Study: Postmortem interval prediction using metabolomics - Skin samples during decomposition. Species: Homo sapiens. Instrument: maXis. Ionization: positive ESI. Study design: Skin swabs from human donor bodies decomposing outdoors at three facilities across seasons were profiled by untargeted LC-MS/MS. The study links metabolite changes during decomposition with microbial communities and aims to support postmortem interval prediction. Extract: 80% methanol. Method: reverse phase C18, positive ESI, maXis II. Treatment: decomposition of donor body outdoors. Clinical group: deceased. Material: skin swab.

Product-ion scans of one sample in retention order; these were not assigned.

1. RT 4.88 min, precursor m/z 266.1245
[85.063/89, 87.046/53, 95.052/64, 99.080/51, 113.091/65, 125.059/39, 153.060/45, 163.074/100, 165.113/47, 174.079/41, 182.098/73, 209.111/22, 212.963/47, 221.154/49, 233.017/60, 247.135/51, 248.153/27, 249.133/41, 259.058/30]

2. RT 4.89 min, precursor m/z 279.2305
[81.048/39, 91.057/43, 93.051/45, 95.084/55, 119.087/34, 123.119/57, 135.080/60, 135.118/38, 137.129/40, 139.110/29, 143.090/43, 145.107/35, 151.064/28, 151.152/44, 153.131/42, 159.112/29, 163.085/42, 169.074/35, 175.150/47, 176.157/64, 185.146/34, 189.164/61, 193.148/20, 194.094/56, 195.100/56, 209.114/35, 234.118/29, 243.141/33, 243.199/28, 253.080/27, 260.163/48, 262.231/28, 263.245/33, 275.036/37, 277.122/65, 277.179/100]

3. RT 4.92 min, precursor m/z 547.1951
[143.109/5, 225.078/4, 233.071/16, 261.121/9, 265.137/5, 337.105/100, 338.106/16, 339.103/4, 389.048/6, 407.044/4, 545.346/7]

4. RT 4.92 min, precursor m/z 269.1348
[93.070/23, 99.082/9, 127.097/15, 149.042/13, 149.067/12, 153.123/10, 163.077/15, 171.120/8, 188.116/9, 196.067/7, 197.153/9, 212.094/11, 215.178/7, 225.184/11, 229.033/12, 229.223/12, 233.150/3, 240.133/17, 240.215/3, 249.097/10, 250.111/8, 251.158/5, 251.205/19, 252.206/11, 267.106/16, 267.145/16, 269.133/100]

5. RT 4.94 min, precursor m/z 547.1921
[233.079/15, 234.068/4, 261.120/8, 335.082/12, 335.095/13, 336.102/5, 337.104/100, 338.075/7, 338.109/15, 339.117/6, 545.295/4, 545.341/5]

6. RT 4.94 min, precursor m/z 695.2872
[91.053/13, 95.039/15, 158.096/11, 165.097/16, 187.116/13, 189.112/14, 195.117/11, 197.105/13, 203.089/14, 233.061/15, 245.038/13, 252.085/12, 253.165/33, 262.081/13, 263.092/11, 291.167/16, 308.053/12, 313.126/10, 351.190/13, 365.116/17, 366.144/17, 368.194/13, 371.182/11, 381.111/16, 384.271/12, 451.162/14, 467.230/11, 489.337/12, 513.102/11, 533.323/11, 575.236/11, 592.367/12, 635.230/22, 636.160/12, 693.397/13, 695.282/100]

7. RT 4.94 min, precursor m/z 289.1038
[185.129/12, 187.105/19, 196.976/15, 209.036/9, 224.975/5, 229.062/12, 255.065/14, 271.171/20, 271.201/9, 287.119/10, 289.100/100]

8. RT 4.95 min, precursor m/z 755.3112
[155.090/30, 157.125/16, 185.081/18, 210.125/17, 235.160/21, 237.154/19, 253.136/22, 253.158/49, 254.153/25, 259.123/28, 271.173/17, 287.149/17, 313.176/24, 314.172/21, 333.176/17, 344.911/17, 367.168/24, 371.195/20, 395.175/38, 399.213/18, 445.229/18, 455.095/18, 455.206/22, 456.212/17, 515.219/20, 575.228/44, 576.261/20, 635.267/79, 636.235/21, 636.272/24, 637.266/24, 695.283/100, 696.258/20, 696.291/20, 697.302/28, 753.497/21]

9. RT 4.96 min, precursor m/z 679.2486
[337.101/61, 338.099/14, 365.132/100, 366.133/22, 367.140/7, 677.462/4]

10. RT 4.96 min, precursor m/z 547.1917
[179.013/5, 185.064/5, 205.028/4, 212.102/5, 224.177/6, 233.042/9, 233.081/29, 234.063/4, 235.087/5, 237.085/4, 261.181/5, 263.150/6, 276.209/4, 279.178/5, 303.130/7, 309.156/5, 313.181/6, 335.183/6, 335.224/5, 336.991/4, 337.101/100, 338.022/8, 338.113/29, 339.170/4, 375.164/5, 473.361/5, 496.108/4, 510.284/5, 517.154/4, 525.297/4, 527.234/4, 545.294/14, 545.343/9]

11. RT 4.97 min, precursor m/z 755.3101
[117.072/7, 136.115/6, 169.104/9, 176.084/5, 185.092/5, 191.101/6, 235.162/5, 253.139/7, 253.164/7, 295.089/5, 313.182/14, 335.165/5, 349.175/5, 395.186/7, 445.218/6, 455.149/5, 455.198/6, 456.162/5, 467.271/5, 515.222/9, 516.220/7, 575.239/6, 576.231/8, 635.204/7, 635.260/12, 636.285/5, 695.115/6, 695.286/42, 696.263/6, 696.317/10, 697.283/6, 717.286/6, 718.436/6, 729.733/7, 753.406/5, 755.311/100]

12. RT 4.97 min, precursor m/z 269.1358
[82.077/13, 95.080/8, 123.105/2, 155.068/5, 171.065/12, 191.180/7, 195.137/10, 211.096/13, 223.165/8, 251.200/9, 253.137/10, 253.170/6, 267.142/18, 269.134/100]

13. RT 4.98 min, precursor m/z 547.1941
[133.107/4, 207.136/4, 208.141/6, 231.186/4, 233.079/16, 247.080/5, 251.162/5, 288.088/4, 308.116/4, 323.091/7, 335.191/5, 336.950/5, 337.031/12, 337.099/100, 338.103/23, 339.099/5, 371.048/6, 384.218/5, 448.130/5, 509.366/4, 536.195/5, 545.228/6, 545.330/4]

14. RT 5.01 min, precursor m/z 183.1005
[105.024/33, 155.089/36, 156.067/55, 159.968/14, 165.086/100]

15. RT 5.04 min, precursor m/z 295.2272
[105.071/34, 123.079/38, 133.106/22, 137.090/20, 141.126/27, 151.119/8, 158.083/5, 165.094/18, 169.939/7, 181.094/17, 181.114/26, 187.116/23, 195.085/22, 199.063/12, 215.012/24, 215.034/23, 217.157/22, 222.044/23, 229.038/16, 237.025/13, 243.217/23, 249.059/23, 249.227/24, 250.186/16, 267.068/20, 275.207/16, 275.807/15, 276.173/14, 277.093/11, 277.209/48, 279.106/15, 279.139/25, 279.204/76, 279.238/44, 293.183/39, 295.223/100]

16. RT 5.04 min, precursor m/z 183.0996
[95.085/65, 113.967/66, 123.113/68, 141.943/90, 159.960/100, 161.097/52]

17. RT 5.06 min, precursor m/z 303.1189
[105.035/12, 125.095/12, 157.098/6, 159.072/14, 163.070/8, 169.162/4, 170.020/13, 205.081/13, 231.141/3, 242.082/5, 247.092/15, 249.113/13, 249.172/11, 267.051/4, 267.155/13, 267.240/7, 268.233/13, 269.216/11, 284.051/13, 285.127/15, 285.212/12, 296.090/9, 303.119/100]

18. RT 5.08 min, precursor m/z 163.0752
[105.033/39, 163.077/100]

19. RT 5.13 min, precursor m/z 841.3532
[91.029/28, 165.073/33, 165.094/23, 169.104/35, 181.101/29, 183.101/23, 191.859/26, 193.089/23, 216.139/31, 221.127/41, 238.176/27, 261.162/35, 279.167/40, 281.148/25, 331.168/28, 340.202/26, 397.228/25, 410.271/24, 418.946/23, 421.209/36, 481.226/28, 501.310/27, 541.227/36, 601.291/25, 620.253/25, 661.281/62, 662.285/47, 721.301/100, 722.323/27, 781.288/53, 781.331/94, 782.269/61, 782.315/60, 782.357/30, 783.315/39, 837.384/29]

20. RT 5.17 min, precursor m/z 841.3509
[81.037/5, 167.051/5, 169.101/5, 179.106/6, 180.990/5, 183.118/6, 221.138/5, 245.125/5, 247.138/8, 251.149/7, 279.173/9, 297.154/5, 298.167/5, 337.162/6, 339.204/5, 340.131/5, 401.188/5, 481.195/5, 521.233/5, 527.166/5, 527.196/5, 541.272/5, 594.340/5, 601.246/6, 601.282/6, 602.226/5, 661.269/12, 662.281/8, 721.311/5, 722.293/13, 781.317/29, 782.227/6, 782.339/10, 783.252/6, 823.479/5, 841.343/100]

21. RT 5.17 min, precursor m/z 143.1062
[84.940/13, 107.083/15, 125.089/10, 125.111/4, 143.109/100]

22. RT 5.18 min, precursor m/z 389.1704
[113.102/27, 142.092/26, 158.979/19, 161.062/30, 167.029/28, 177.075/28, 181.055/31, 181.123/30, 194.919/14, 196.120/32, 205.066/10, 211.074/22, 212.162/24, 221.102/28, 233.080/23, 263.093/38, 265.111/10, 278.198/17, 290.209/37, 291.121/28, 309.142/17, 315.151/27, 340.954/16, 341.017/27, 341.085/16, 341.113/37, 342.132/26, 343.120/20, 361.143/22, 370.228/28, 373.277/19, 377.144/26, 383.353/17, 387.205/15, 387.241/23, 389.174/100]

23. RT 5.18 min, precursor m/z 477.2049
[95.089/10, 132.106/9, 134.108/10, 146.100/10, 148.927/11, 148.988/10, 149.023/24, 161.949/8, 163.025/10, 163.077/100, 164.080/17, 175.107/9, 180.060/8, 193.128/8, 202.143/12, 209.015/8, 209.138/8, 221.087/12, 221.114/13, 222.119/7, 225.111/8, 233.066/8, 237.052/13, 237.067/19, 261.085/7, 265.105/9, 267.141/8, 291.201/9, 304.159/10, 318.219/9, 341.220/8, 401.190/11, 421.355/10, 431.180/7, 475.228/9, 475.312/9]

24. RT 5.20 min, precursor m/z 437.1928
[91.050/26, 125.090/23, 127.069/21, 141.097/25, 153.085/33, 159.081/22, 159.127/15, 165.043/14, 174.070/16, 177.099/26, 187.135/15, 192.933/12, 198.127/16, 203.024/21, 234.104/19, 239.136/17, 245.140/9, 253.201/18, 263.165/19, 268.171/8, 281.246/16, 286.148/22, 293.180/17, 295.180/13, 297.141/21, 302.191/14, 305.227/14, 315.095/12, 344.233/19, 396.173/19, 417.140/12, 417.360/13, 421.316/8, 435.209/13, 435.254/30, 437.191/100]

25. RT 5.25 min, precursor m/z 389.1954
[105.038/6, 113.136/9, 123.076/6, 138.056/5, 154.929/7, 165.073/4, 172.932/5, 173.127/3, 177.070/8, 182.088/4, 184.133/5, 189.108/5, 190.954/7, 192.090/5, 233.064/8, 236.176/2, 252.076/9, 285.008/3, 288.109/5, 303.153/7, 341.055/3, 341.126/11, 343.107/3, 344.876/3, 359.128/5, 364.088/4, 365.146/3, 365.176/3, 369.121/3, 369.238/3, 370.248/5, 371.023/4, 387.109/5, 387.183/4, 387.234/12, 389.192/100]

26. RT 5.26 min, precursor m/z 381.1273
[111.083/51, 136.088/49, 167.103/89, 181.129/42, 228.152/34, 230.055/49, 231.939/17, 247.131/37, 256.161/74, 261.115/19, 265.173/44, 292.195/26, 305.193/45, 307.137/36, 319.210/44, 319.350/11, 339.139/34, 351.186/37, 361.199/27, 363.243/61, 364.752/17, 379.111/19, 379.142/37, 379.198/100, 379.272/38]

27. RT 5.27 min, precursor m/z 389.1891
[83.052/5, 93.071/3, 109.105/5, 149.025/5, 159.110/3, 167.006/5, 172.939/8, 190.940/3, 207.065/4, 233.081/4, 242.148/4, 243.049/7, 251.206/4, 261.115/5, 312.222/5, 319.157/3, 327.164/5, 334.309/5, 337.168/5, 341.123/13, 342.174/4, 343.282/5, 345.125/3, 359.073/3, 359.145/5, 360.137/4, 361.234/3, 364.125/4, 365.134/4, 369.242/3, 372.202/4, 373.233/4, 382.146/7, 387.221/3, 387.252/4, 389.191/100]

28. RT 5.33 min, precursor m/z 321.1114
[93.070/17, 98.108/17, 99.041/27, 133.068/6, 159.119/8, 161.103/11, 247.193/14, 248.146/17, 261.101/18, 277.219/13, 287.159/13, 305.195/12, 318.258/9, 319.113/13, 319.264/46, 319.309/100]

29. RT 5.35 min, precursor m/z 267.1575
[133.108/4, 160.985/13, 187.033/3, 188.096/15, 191.113/9, 195.038/9, 203.064/11, 209.021/9, 211.114/10, 223.169/22, 224.080/8, 249.130/11, 259.091/7, 265.213/9, 267.155/100]

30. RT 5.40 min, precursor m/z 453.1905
[93.073/6, 105.032/5, 106.030/7, 109.097/5, 138.058/8, 138.092/8, 140.032/4, 147.077/6, 149.055/10, 158.112/5, 163.072/5, 191.184/7, 193.137/4, 215.031/5, 235.105/5, 255.147/5, 267.016/4, 282.206/4, 284.994/7, 298.073/5, 298.202/10, 307.206/6, 327.224/4, 335.146/4, 346.182/3, 353.148/5, 365.226/3, 372.263/4, 382.317/3, 399.276/5, 417.312/6, 419.285/10, 433.274/5, 451.135/4, 451.391/3, 453.186/100]

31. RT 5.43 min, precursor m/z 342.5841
[81.031/8, 97.105/10, 105.027/60, 106.040/15, 110.971/9, 120.080/8, 133.099/6, 149.060/94, 151.071/7, 163.038/14, 163.076/100, 164.075/8, 165.055/6, 173.138/6, 180.147/6, 181.093/7, 182.971/8, 185.097/6, 194.081/6, 194.955/5, 194.971/7, 199.129/7, 201.142/6, 201.990/8, 212.230/5, 212.987/11, 220.997/14, 238.998/29, 257.005/8, 265.008/9, 266.992/6, 267.025/8, 283.024/49, 284.032/17, 295.229/6, 317.007/8]

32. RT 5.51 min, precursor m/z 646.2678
[149.058/99, 150.061/5, 221.116/6, 235.133/6, 245.140/7, 249.160/6, 255.042/5, 277.218/9, 294.216/5, 296.243/6, 297.186/6, 303.164/9, 309.139/8, 315.054/9, 315.123/78, 317.133/7, 330.227/6, 331.194/8, 332.160/10, 333.210/6, 334.095/6, 335.224/6, 337.100/100, 337.218/7, 338.113/7, 339.104/6, 343.155/7, 365.096/6, 407.188/6, 410.084/8, 417.327/7, 527.273/6, 587.240/9, 610.272/6, 631.341/6, 644.154/8]

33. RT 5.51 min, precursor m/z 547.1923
[233.078/12, 337.104/100, 338.105/17, 339.118/6, 545.330/7]

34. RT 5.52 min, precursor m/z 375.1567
[105.032/6, 127.111/6, 149.018/11, 149.059/100, 150.061/12, 167.134/5, 181.079/6, 201.116/5, 243.114/8, 257.142/6, 267.162/4, 277.012/6, 297.231/7, 315.107/5, 316.113/6, 318.153/6, 355.279/5, 357.254/9, 360.272/5, 369.176/8, 373.156/7, 373.231/6]

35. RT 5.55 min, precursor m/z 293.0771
[95.053/5, 105.023/5, 105.040/7, 109.095/7, 121.099/6, 123.079/4, 124.837/5, 149.028/4, 149.052/21, 166.130/6, 169.044/7, 171.099/5, 179.140/4, 183.232/3, 187.153/3, 194.166/4, 210.078/4, 219.002/3, 236.156/5, 274.185/7, 277.214/14, 286.032/1, 291.201/12, 293.078/100]

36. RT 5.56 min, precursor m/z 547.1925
[233.079/14, 234.081/5, 337.103/100, 338.107/15, 339.098/4, 545.118/6, 545.299/8, 545.358/5]

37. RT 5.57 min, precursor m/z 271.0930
[105.029/23, 113.094/12, 149.033/22, 149.059/100, 150.069/10, 163.015/6, 197.003/10, 208.994/16, 235.188/15, 239.201/16, 254.226/10, 255.104/4, 269.123/11]

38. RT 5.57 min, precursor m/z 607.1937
[105.075/5, 149.102/4, 171.087/8, 173.125/5, 177.117/6, 195.123/6, 198.155/5, 227.087/5, 246.110/5, 247.160/6, 250.102/6, 265.139/6, 267.159/10, 291.153/4, 295.129/4, 296.154/6, 297.169/6, 337.028/8, 337.102/100, 337.255/4, 338.086/12, 338.111/19, 339.103/6, 339.255/6, 347.219/6, 360.263/4, 363.246/5, 365.135/12, 366.141/6, 385.174/5, 399.082/10, 403.211/4, 416.241/7, 425.169/5, 587.380/5, 605.336/10]

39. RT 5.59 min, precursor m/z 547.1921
[173.121/6, 233.081/23, 337.030/8, 337.102/100, 338.108/18, 339.232/5, 340.257/4, 544.313/5, 545.291/9, 545.350/6, 545.378/7, 547.184/4]

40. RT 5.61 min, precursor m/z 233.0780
[233.012/6, 233.042/20, 233.078/100, 233.132/5]
